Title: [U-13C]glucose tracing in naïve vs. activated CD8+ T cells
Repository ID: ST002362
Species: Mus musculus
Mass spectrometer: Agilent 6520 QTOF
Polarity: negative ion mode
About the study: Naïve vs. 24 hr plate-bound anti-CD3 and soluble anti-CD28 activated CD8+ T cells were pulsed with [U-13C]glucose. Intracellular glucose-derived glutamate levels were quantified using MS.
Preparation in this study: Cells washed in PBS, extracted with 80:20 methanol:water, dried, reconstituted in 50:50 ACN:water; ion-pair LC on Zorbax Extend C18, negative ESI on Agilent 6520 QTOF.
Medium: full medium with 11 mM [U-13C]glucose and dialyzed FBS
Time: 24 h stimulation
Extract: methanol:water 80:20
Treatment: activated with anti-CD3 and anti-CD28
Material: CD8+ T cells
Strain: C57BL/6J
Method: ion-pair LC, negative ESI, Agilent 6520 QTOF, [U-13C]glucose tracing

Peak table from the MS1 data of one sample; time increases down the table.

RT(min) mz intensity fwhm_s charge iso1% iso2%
3.74 425.023 1.4e3 3 - - -
3.74 207.011 1.3e3 2 - - -
3.74 349.016 2.9e3 20 - - -
3.74 457.021 1.7e3 16 - - -
3.74 419.016 1.6e3 2 - - -
3.74 547.033 1.3e3 12 - - -
3.75 303.010 2.0e3 5 - - -
3.75 429.023 1.6e3 3 - - -
3.75 505.025 1.5e3 14 - - -
3.75 465.028 1.3e3 2 - - -
3.75 193.002 1.3e3 2 - - -
3.75 379.013 1.8e3 12 - - -
3.75 271.007 1.5e3 7 - - -
3.75 581.011 1.4e3 33 1 26 -
3.75 547.024 1.2e3 2 - - -
3.76 335.009 2.0e3 2 - - -
3.76 377.016 1.6e3 5 - - -
3.76 289.015 1.5e3 1 - - -
3.76 185.008 3.1e3 20 - - -
3.76 203.002 2.6e3 8 - - -
3.76 463.025 2.0e3 38 - - -
3.76 469.019 1.6e3 1 - - -
3.76 319.133 1.4e3 12 - - -
3.76 255.005 1.2e3 2 - - -
3.76 531.019 1.9e3 17 - - -
3.76 459.026 1.8e3 20 - - -
3.76 569.032 1.2e3 15 - - -
3.77 305.011 1.9e3 1 - - -
3.77 182.998 1.3e3 4 - - -
3.77 525.036 1.2e3 2 - - -
3.77 244.102 1.5e3 12 - - -
3.77 374.128 1.2e3 2 - - -
3.78 533.028 1.4e3 20 - - -
3.78 360.160 1.4e3 5 - - -
3.78 333.099 1.2e3 5 - - -
3.78 133.008 1.2e3 2 - - -
3.78 153.002 3.3e3 13 - - -
3.78 367.011 2.4e3 29 - - -
3.78 254.083 2.2e3 9 - - -
3.78 343.012 1.8e3 6 - - -
3.78 451.022 1.8e3 19 - - -
3.78 551.031 1.4e3 24 - - -
3.78 525.026 1.4e3 19 - - -
3.78 319.138 1.2e3 2 - - -
3.78 114.994 3.5e3 41 - - -
3.78 471.021 1.6e3 4 - - -
3.78 210.994 1.6e3 2 - - -
3.78 407.015 1.6e3 10 - - -
3.78 469.025 1.6e3 6 - - -
3.78 247.004 1.4e3 4 - - -
3.78 563.033 1.3e3 3 - - -
3.78 333.104 1.2e3 6 - - -
3.79 117.005 3.0e3 2 - - -
3.79 481.019 2.2e3 29 - - -
3.79 375.013 1.8e3 18 - - -
3.79 471.026 1.5e3 8 - - -
3.79 377.021 1.5e3 1 - - -
3.79 385.012 2.2e3 46 - - -
3.79 401.019 2.0e3 11 - - -
3.79 162.998 1.9e3 7 - - -
3.79 273.017 1.8e3 2 - - -
3.79 465.023 1.7e3 3 - - -
3.79 429.019 1.5e3 4 - - -
3.79 315.009 1.5e3 2 - - -
3.79 509.029 1.5e3 14 - - -
3.79 541.030 1.2e3 2 - - -
3.80 393.011 1.9e3 3 - - -
3.80 353.006 1.6e3 3 - - -
3.80 256.082 1.2e3 2 - - -
3.80 305.013 1.6e3 2 - - -
3.80 374.132 1.6e3 7 - - -
3.80 263.015 1.3e3 1 - - -
3.81 393.016 1.8e3 20 - - -
3.81 397.017 1.6e3 6 - - -
3.81 443.017 1.4e3 4 - - -
3.81 535.022 1.3e3 2 - - -
3.81 345.009 1.7e3 3 - - -
3.81 219.006 1.5e3 3 - - -
3.81 515.032 1.4e3 4 - - -
3.81 477.023 1.4e3 2 - - -
3.81 321.017 1.3e3 2 - - -
3.81 202.999 2.5e3 3 - - -
3.81 301.015 1.8e3 4 - - -
3.81 419.023 1.7e3 19 - - -
3.81 251.007 1.5e3 4 - - -
3.81 587.033 1.4e3 3 - - -
3.81 271.011 1.2e3 2 - - -
3.82 323.012 2.0e3 5 - - -
3.82 483.019 1.5e3 2 - - -
3.82 383.020 1.5e3 4 - - -
3.82 451.017 1.4e3 2 - - -
3.83 335.006 2.3e3 20 - - -
3.83 217.018 1.8e3 1 - - -
3.83 347.011 1.7e3 6 - - -
3.83 473.021 1.6e3 5 - - -
3.83 180.998 1.6e3 2 - - -
3.83 171.046 1.2e3 12 - - -
3.83 395.021 1.7e3 4 - - -
3.83 467.017 1.6e3 8 - - -
3.83 287.006 1.6e3 2 - - -
